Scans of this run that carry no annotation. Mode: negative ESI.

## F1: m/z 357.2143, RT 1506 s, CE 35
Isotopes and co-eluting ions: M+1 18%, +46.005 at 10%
115.0187: 817 / 126.9454: 2610 / 127.9743: 480 / 144.9804: 2824 / 145.8976: 587 /
151.9681: 2683 / 159.0656: 638 / 167.0760: 712 / 211.1314: 9999 / 224.2515: 445 /
268.1300: 1044 / 295.2716: 431 / 313.3583: 3296 / 339.2200: 4187

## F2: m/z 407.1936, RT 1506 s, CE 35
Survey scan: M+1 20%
131.0499: 250 / 260.1788: 145 / 275.2073: 108 / 278.2160: 609 / 279.2088: 102 /
291.0654: 230 / 292.1872: 9999 / 362.2203: 104 / 363.3165: 119 / 388.3489: 510 /
389.2955: 3127

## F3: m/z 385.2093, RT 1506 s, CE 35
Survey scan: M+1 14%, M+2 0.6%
171.1511: 459 / 284.1918: 487 / 285.3060: 141 / 323.2382: 106 / 341.3070: 9999 /
342.2446: 4228

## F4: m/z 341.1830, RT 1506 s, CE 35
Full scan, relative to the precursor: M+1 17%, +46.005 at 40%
113.9418: 428 / 127.0825: 320 / 131.0363: 468 / 138.0385: 184 / 169.1084: 491 /
171.0269: 9999 / 185.1107: 412 / 187.1813: 261 / 209.1514: 197 / 226.0883: 607 /
266.1064: 461 / 267.1689: 6567 / 297.2879: 989 / 323.3127: 6274

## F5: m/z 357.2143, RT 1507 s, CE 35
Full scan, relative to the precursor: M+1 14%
115.0661: 827 / 126.9328: 2949 / 128.0182: 763 / 145.0043: 2778 / 152.0442: 2558 /
159.1061: 1044 / 167.0769: 1075 / 184.1431: 350 / 211.0920: 9999 / 214.1964: 682 /
224.2507: 698 / 268.0323: 831 / 313.2273: 3813 / 339.2843: 4245

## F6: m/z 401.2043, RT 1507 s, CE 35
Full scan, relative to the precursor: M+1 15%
127.0009: 207 / 127.9803: 596 / 138.0398: 134 / 199.0570: 1128 / 201.0877: 975 /
252.0936: 137 / 268.2033: 225 / 270.2108: 184 / 286.1828: 430 / 312.2903: 659 /
339.2527: 240 / 357.2986: 364 / 371.3488: 171 / 383.2367: 9999

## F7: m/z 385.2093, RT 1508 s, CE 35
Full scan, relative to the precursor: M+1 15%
171.1240: 449 / 284.2395: 448 / 285.2855: 122 / 341.2327: 9999 / 342.2244: 3095 /
368.2530: 141

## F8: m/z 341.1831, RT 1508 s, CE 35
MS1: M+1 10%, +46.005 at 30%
113.9556: 336 / 124.9418: 266 / 127.1070: 417 / 130.9849: 427 / 169.1127: 519 /
171.0685: 9999 / 182.0862: 219 / 185.1041: 363 / 187.1165: 384 / 226.0924: 497 /
266.1298: 520 / 267.2146: 7934 / 297.3189: 656 / 323.2669: 7641

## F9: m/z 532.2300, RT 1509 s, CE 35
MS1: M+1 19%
199.1160: 231 / 238.2335: 124 / 470.3473: 135 / 487.3430: 343 / 488.3010: 147 /
496.3376: 168 / 501.2865: 120 / 513.4435: 1872 / 514.2990: 9999

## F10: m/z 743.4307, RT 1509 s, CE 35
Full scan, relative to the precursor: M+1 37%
249.1460: 850 / 349.0999: 828 / 352.3224: 1027 / 398.2109: 657 / 426.2897: 1272 /
452.3840: 930 / 480.3063: 689 / 511.4050: 1922 / 596.2369: 817 / 699.5164: 7851 /
700.4493: 2462 / 725.5455: 9999 / 726.3651: 4819 / 734.7054: 1160

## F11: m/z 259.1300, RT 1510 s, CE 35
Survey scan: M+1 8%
87.9790: 213 / 127.8746: 771 / 130.0310: 772 / 167.0658: 113 / 181.0960: 198 /
211.0623: 238 / 241.1639: 9999

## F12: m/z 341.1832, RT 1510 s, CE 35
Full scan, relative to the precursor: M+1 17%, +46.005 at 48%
114.0542: 386 / 127.0522: 336 / 131.0499: 368 / 169.1446: 610 / 171.0992: 9999 /
185.1339: 473 / 187.0656: 272 / 226.0807: 418 / 248.2528: 200 / 252.1229: 160 /
266.2730: 789 / 267.0887: 7665 / 297.2202: 782 / 323.2839: 6308

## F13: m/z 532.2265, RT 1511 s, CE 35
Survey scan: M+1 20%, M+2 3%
199.1552: 231 / 487.3840: 241 / 488.3517: 112 / 496.1632: 128 / 514.2130: 9999

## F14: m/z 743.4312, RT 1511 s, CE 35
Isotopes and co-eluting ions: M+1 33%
483.2555: 861 / 484.3577: 868 / 499.1678: 1642 / 549.4473: 951 / 597.3687: 900 /
614.2727: 1484 / 677.2582: 1268 / 682.5080: 975 / 696.4854: 848 / 699.6313: 4538 /
713.3758: 2551 / 725.4745: 9999 / 726.4609: 2463 / 727.5411: 1496

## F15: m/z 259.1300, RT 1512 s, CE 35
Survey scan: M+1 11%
127.9877: 719 / 130.0660: 640 / 215.0215: 256 / 241.1073: 9999

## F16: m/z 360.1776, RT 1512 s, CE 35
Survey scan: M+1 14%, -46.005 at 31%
118.0409: 429 / 127.9409: 1291 / 187.1356: 414 / 211.1558: 351 / 231.2697: 1909 /
241.0813: 2113 / 258.3252: 832 / 259.1831: 3798 / 298.2376: 6078 / 315.1671: 9384 /
316.1707: 3152 / 329.3675: 319 / 341.2271: 9999 / 342.2336: 8393

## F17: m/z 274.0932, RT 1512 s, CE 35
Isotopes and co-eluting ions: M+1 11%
88.9004: 9999 / 99.9131: 390 / 124.0277: 420 / 142.0482: 1783 / 142.9894: 215 /
153.9246: 998 / 165.9827: 1590 / 184.0529: 1753 / 200.1285: 258 / 202.1444: 2563 /
230.0198: 1971 / 232.0742: 8153 / 244.2208: 1538 / 256.0681: 1957

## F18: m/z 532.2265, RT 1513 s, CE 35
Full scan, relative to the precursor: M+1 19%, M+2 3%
199.0549: 101 / 487.3947: 144 / 514.2408: 9999

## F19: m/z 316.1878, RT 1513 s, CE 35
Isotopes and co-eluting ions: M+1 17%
103.9476: 351 / 201.1498: 196 / 211.1858: 194 / 223.1233: 125 / 229.1710: 2614 /
254.1930: 970 / 272.2914: 645 / 281.1646: 143 / 286.1986: 9999 / 298.1831: 1457

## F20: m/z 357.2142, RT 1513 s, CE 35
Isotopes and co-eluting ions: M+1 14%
115.0736: 2357 / 127.0304: 2433 / 130.0941: 1341 / 145.0220: 3398 / 152.0708: 7026 /
159.0825: 2342 / 167.0722: 2335 / 211.1231: 9999 / 212.1660: 1559 / 214.1501: 1817 /
224.1449: 1310 / 268.1089: 2358 / 313.2921: 5107 / 339.2220: 5122

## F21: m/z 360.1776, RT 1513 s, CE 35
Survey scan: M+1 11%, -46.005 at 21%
118.0266: 548 / 128.0357: 2054 / 187.0645: 642 / 210.0903: 733 / 211.1672: 584 /
231.1081: 2959 / 241.1264: 1774 / 258.2907: 564 / 259.1508: 3503 / 298.1990: 5488 /
315.2171: 7509 / 316.2845: 3415 / 341.1515: 9999 / 342.2646: 8710

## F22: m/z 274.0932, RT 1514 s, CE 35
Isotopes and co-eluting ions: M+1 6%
124.9308: 335 / 130.1477: 384 / 142.0185: 2095 / 142.9973: 406 / 154.0589: 1301 /
166.1141: 1511 / 184.0951: 1510 / 199.1061: 352 / 200.0767: 386 / 202.1275: 2881 /
230.1742: 1661 / 232.0703: 9999 / 244.2189: 1485 / 256.1106: 1606

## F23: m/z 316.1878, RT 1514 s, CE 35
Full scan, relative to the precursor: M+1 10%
103.9330: 452 / 201.2080: 145 / 211.1017: 236 / 223.1060: 143 / 229.2451: 2561 /
254.1917: 915 / 272.3405: 557 / 281.2034: 218 / 286.1846: 9999 / 298.1835: 1456

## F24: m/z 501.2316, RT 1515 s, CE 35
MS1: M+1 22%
186.1406: 442 / 217.1660: 339 / 283.2409: 2556 / 354.2505: 1965 / 355.3192: 509 /
372.2922: 9999 / 413.2624: 698 / 456.3698: 383 / 457.3637: 1000 / 470.2807: 958 /
471.4732: 612 / 482.3864: 857 / 483.3205: 4279 / 484.3427: 723

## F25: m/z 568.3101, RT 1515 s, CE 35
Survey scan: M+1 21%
241.2074: 1810 / 308.3190: 158 / 312.3617: 137 / 408.4469: 261 / 435.3528: 529 /
436.4593: 275 / 438.3737: 171 / 453.3364: 9999 / 523.2429: 174 / 524.4212: 464 /
549.2830: 555 / 550.2984: 2272 / 551.3660: 272 / 558.6026: 132

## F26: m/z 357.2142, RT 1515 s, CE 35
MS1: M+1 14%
115.0582: 3039 / 127.0293: 2402 / 130.0331: 3186 / 145.0021: 3152 / 152.0226: 8725 /
159.0183: 2512 / 167.1152: 2558 / 211.1191: 9999 / 212.2067: 1576 / 268.0850: 2673 /
313.3032: 5483 / 314.2295: 2026 / 339.2366: 4262 / 340.3221: 1339

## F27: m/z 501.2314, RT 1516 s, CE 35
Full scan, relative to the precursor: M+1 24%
186.0998: 515 / 283.2164: 2149 / 301.0942: 176 / 354.2266: 1699 / 355.2346: 461 /
372.1584: 9999 / 413.3994: 370 / 456.4028: 494 / 457.3169: 878 / 470.3410: 630 /
471.4352: 356 / 482.3580: 845 / 483.3357: 2705 / 484.2995: 701

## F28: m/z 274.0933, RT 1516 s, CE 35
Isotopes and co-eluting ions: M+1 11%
99.8676: 426 / 124.9971: 380 / 129.9929: 597 / 142.0367: 2278 / 154.0186: 1354 /
165.9586: 1592 / 183.9291: 2228 / 199.1939: 366 / 200.0635: 414 / 202.1666: 2705 /
230.0000: 3144 / 232.0257: 9999 / 244.1920: 1133 / 256.1666: 1559

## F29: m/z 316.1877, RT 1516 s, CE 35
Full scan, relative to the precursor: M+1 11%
103.9825: 417 / 201.1711: 140 / 211.1330: 261 / 223.1296: 132 / 229.1393: 2624 /
242.2251: 100 / 254.2812: 861 / 272.2616: 751 / 281.2125: 222 / 286.1747: 9999 /
298.1964: 1283

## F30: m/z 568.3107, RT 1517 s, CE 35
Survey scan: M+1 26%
196.2530: 111 / 241.1095: 2051 / 312.1819: 140 / 353.2885: 224 / 356.2834: 133 /
408.3622: 167 / 435.2960: 292 / 453.2697: 9999 / 481.4977: 112 / 524.3199: 573 /
549.3431: 463 / 550.3297: 2246 / 551.3981: 200 / 558.6746: 200

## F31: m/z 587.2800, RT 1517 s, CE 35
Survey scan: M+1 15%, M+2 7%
456.2336: 667 / 542.3206: 312 / 543.3657: 407 / 551.3492: 210 / 552.3087: 970 /
568.3875: 2043 / 569.3675: 9999 / 570.3791: 623

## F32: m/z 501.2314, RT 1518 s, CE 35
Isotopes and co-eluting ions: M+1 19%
186.1932: 543 / 217.1452: 208 / 283.2818: 2114 / 354.2311: 1632 / 355.2126: 496 /
372.2178: 9999 / 413.3103: 243 / 456.3276: 278 / 457.4125: 509 / 470.3215: 330 /
471.3808: 220 / 482.3610: 658 / 483.2768: 2313 / 484.3969: 530

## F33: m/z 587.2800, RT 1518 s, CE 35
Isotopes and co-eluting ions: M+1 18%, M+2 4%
456.3810: 736 / 458.4265: 111 / 542.4318: 258 / 543.4290: 273 / 551.5400: 231 /
552.3597: 962 / 568.4656: 1444 / 569.3483: 9999 / 570.3370: 483

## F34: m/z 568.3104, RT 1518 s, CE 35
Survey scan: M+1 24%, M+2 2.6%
241.2028: 2302 / 308.3130: 174 / 312.2861: 162 / 356.3781: 117 / 408.3487: 165 /
435.4095: 363 / 436.4933: 322 / 438.4219: 118 / 453.3438: 9999 / 523.2338: 183 /
524.4499: 276 / 549.4250: 453 / 550.3320: 2386 / 551.4417: 301

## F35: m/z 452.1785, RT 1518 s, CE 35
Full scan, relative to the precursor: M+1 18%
336.2277: 225 / 408.2390: 9999 / 421.1890: 119 / 433.2590: 124 / 434.2989: 378

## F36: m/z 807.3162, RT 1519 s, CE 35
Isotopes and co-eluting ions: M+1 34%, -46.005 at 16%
428.3964: 151 / 508.2599: 265 / 615.4023: 114 / 633.3996: 193 / 634.3983: 139 /
659.4883: 123 / 660.3389: 630 / 677.3732: 1011 / 678.3412: 905 / 745.4359: 129 /
762.3980: 279 / 763.4694: 229 / 789.3273: 9999 / 790.4344: 180

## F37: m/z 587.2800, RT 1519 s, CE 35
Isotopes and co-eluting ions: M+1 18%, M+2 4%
456.3361: 810 / 542.3350: 239 / 543.4620: 122 / 551.3589: 269 / 552.4082: 953 /
568.3586: 1082 / 569.3007: 9999 / 570.3719: 678

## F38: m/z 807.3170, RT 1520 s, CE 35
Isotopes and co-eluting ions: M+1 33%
428.2704: 121 / 508.3083: 155 / 633.3710: 110 / 642.2297: 102 / 659.7928: 215 /
660.4709: 598 / 677.4012: 837 / 678.3837: 364 / 762.4146: 272 / 763.3653: 117 /
789.3214: 9999

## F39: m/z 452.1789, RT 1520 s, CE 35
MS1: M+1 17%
336.3550: 140 / 408.2327: 9999 / 421.2223: 133 / 433.2652: 136 / 434.3503: 365

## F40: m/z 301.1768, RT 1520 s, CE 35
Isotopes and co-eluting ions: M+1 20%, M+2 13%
129.9971: 152 / 185.1524: 104 / 200.1468: 117 / 213.2159: 397 / 257.1333: 9999

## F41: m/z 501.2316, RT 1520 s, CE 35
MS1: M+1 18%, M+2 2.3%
186.1049: 568 / 217.1034: 260 / 283.2013: 2057 / 284.1672: 540 / 354.2191: 1938 /
355.3715: 1036 / 372.2641: 9999 / 373.2917: 2900 / 457.3125: 319 / 458.3844: 493 /
471.4437: 227 / 483.3289: 1206 / 484.3158: 2207 / 485.2643: 317

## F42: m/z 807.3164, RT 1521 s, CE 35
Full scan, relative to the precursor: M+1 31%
428.2640: 122 / 508.3621: 103 / 633.4713: 105 / 642.2128: 112 / 660.3608: 699 /
677.3898: 532 / 678.4459: 370 / 745.4227: 114 / 762.3655: 195 / 763.4532: 136 /
771.2540: 134 / 789.3240: 9999

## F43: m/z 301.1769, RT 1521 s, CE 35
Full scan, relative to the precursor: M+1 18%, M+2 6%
130.1077: 159 / 200.0946: 176 / 213.2045: 362 / 257.1656: 9999

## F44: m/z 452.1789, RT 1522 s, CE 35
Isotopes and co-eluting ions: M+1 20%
336.3549: 136 / 407.1963: 209 / 408.2543: 9999 / 421.2371: 118 / 433.2682: 190 /
434.3111: 346

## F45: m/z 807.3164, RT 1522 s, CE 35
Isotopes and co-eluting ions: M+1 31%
428.3462: 130 / 508.3016: 106 / 642.3004: 138 / 660.3568: 621 / 661.4305: 190 /
678.3675: 359 / 763.5018: 106 / 789.3748: 9999 / 790.3304: 3542

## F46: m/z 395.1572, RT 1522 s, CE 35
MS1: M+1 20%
179.9507: 156 / 185.1514: 100 / 351.2412: 9999 / 365.3062: 269 / 377.1556: 448

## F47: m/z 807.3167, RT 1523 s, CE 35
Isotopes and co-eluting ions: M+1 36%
428.3242: 162 / 508.2438: 125 / 660.3078: 546 / 661.4670: 200 / 678.3817: 309 /
679.4041: 109 / 789.3690: 9999 / 790.3304: 3430

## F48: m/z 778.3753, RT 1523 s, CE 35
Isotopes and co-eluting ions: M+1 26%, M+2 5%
585.4232: 2289 / 611.3348: 210 / 628.7269: 350 / 629.3552: 1252 / 647.4482: 981 /
660.4563: 281 / 673.4070: 493 / 690.2785: 1063 / 691.4036: 1656 / 704.4753: 1506 /
716.3706: 510 / 734.4141: 9999 / 748.3699: 1795 / 760.3731: 2345

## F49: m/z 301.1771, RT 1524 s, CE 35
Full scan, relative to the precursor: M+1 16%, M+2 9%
129.9333: 179 / 200.1456: 201 / 213.2483: 417 / 257.2393: 9999

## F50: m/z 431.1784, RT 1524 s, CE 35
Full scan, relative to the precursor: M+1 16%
245.1111: 1617 / 300.2969: 602 / 301.3004: 915 / 302.3199: 477 / 316.2249: 441 /
343.3220: 587 / 386.2863: 1023 / 387.3034: 1072 / 395.3394: 904 / 396.2661: 500 /
400.2564: 1510 / 401.2273: 438 / 412.1941: 1274 / 413.2385: 9999

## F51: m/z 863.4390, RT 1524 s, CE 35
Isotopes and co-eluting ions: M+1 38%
489.3361: 334 / 728.4295: 167 / 746.3795: 148 / 819.3533: 159 / 827.3301: 179 /
845.5036: 9999

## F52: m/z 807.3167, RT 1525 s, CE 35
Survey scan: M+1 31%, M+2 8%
428.3366: 120 / 508.2564: 141 / 660.3421: 636 / 661.3307: 319 / 678.3448: 404 /
679.4446: 188 / 745.4201: 109 / 789.3742: 9999 / 790.3211: 6459

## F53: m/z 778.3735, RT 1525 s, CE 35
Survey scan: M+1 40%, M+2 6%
408.2323: 187 / 585.4308: 2118 / 628.6486: 507 / 629.4921: 1258 / 647.5065: 910 /
660.5153: 402 / 673.4366: 454 / 690.4620: 1169 / 691.3538: 1799 / 704.4153: 2225 /
716.3420: 746 / 734.4061: 9999 / 748.4400: 2143 / 760.4677: 2578

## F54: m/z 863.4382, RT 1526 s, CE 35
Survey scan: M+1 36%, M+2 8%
489.2305: 307 / 603.3757: 138 / 728.1616: 127 / 746.3661: 225 / 819.5369: 106 /
845.4061: 9999 / 846.1567: 121

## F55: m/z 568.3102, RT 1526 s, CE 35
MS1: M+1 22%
241.1332: 1859 / 242.1809: 271 / 312.2514: 150 / 408.3437: 159 / 435.4003: 305 /
436.3321: 416 / 440.4227: 220 / 453.3465: 9999 / 454.3491: 3147 / 524.3957: 235 /
525.4263: 183 / 550.3250: 2375 / 551.3605: 1124 / 552.4850: 198

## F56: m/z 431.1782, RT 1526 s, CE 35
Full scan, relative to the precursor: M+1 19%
245.1219: 2724 / 300.1939: 599 / 301.2526: 1014 / 302.2464: 723 / 316.2372: 756 /
343.3020: 961 / 386.2660: 1362 / 387.3574: 1698 / 395.2279: 887 / 396.2777: 630 /
400.2878: 3464 / 401.3212: 787 / 412.2590: 2043 / 413.2725: 9999

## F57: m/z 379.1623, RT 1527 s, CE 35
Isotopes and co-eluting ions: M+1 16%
114.0119: 211 / 131.0152: 590 / 146.0895: 322 / 180.0747: 445 / 198.1377: 213 /
217.1040: 122 / 220.1326: 2981 / 246.1135: 188 / 264.0867: 9999 / 291.1203: 272 /
317.2048: 189 / 334.2376: 815 / 335.2221: 1543 / 361.1427: 2719

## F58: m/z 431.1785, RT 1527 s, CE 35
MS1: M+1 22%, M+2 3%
245.0783: 2739 / 300.1684: 646 / 301.2171: 660 / 302.2935: 883 / 316.3029: 651 /
343.3427: 1269 / 386.3334: 1277 / 387.2413: 2114 / 395.2594: 787 / 396.3379: 1020 /
400.3438: 3340 / 401.4248: 821 / 412.3167: 2646 / 413.2245: 9999

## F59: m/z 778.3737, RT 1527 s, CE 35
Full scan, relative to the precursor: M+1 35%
585.4250: 1900 / 628.4145: 491 / 629.4345: 1311 / 647.4659: 1136 / 660.3810: 459 /
673.4665: 709 / 690.3827: 815 / 691.4685: 1687 / 704.4691: 1526 / 716.3929: 523 /
734.3958: 9999 / 748.4331: 2347 / 759.5226: 348 / 760.4264: 2213

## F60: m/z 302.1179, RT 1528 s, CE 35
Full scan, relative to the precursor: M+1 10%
127.0267: 126 / 148.0565: 3047 / 153.1083: 666 / 197.1004: 314 / 200.9983: 1382 /
210.1448: 1089 / 213.1255: 228 / 245.1321: 2705 / 254.2332: 4545 / 257.1389: 3652 /
258.1656: 9999 / 267.2240: 127 / 272.2554: 303 / 284.0913: 1509

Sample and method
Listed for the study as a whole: food metagenome, blank sample
Instrument: LTQ-FT (Thermo Fisher Scientific)
Sample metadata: organism: food metagenome; food: Natto
Title: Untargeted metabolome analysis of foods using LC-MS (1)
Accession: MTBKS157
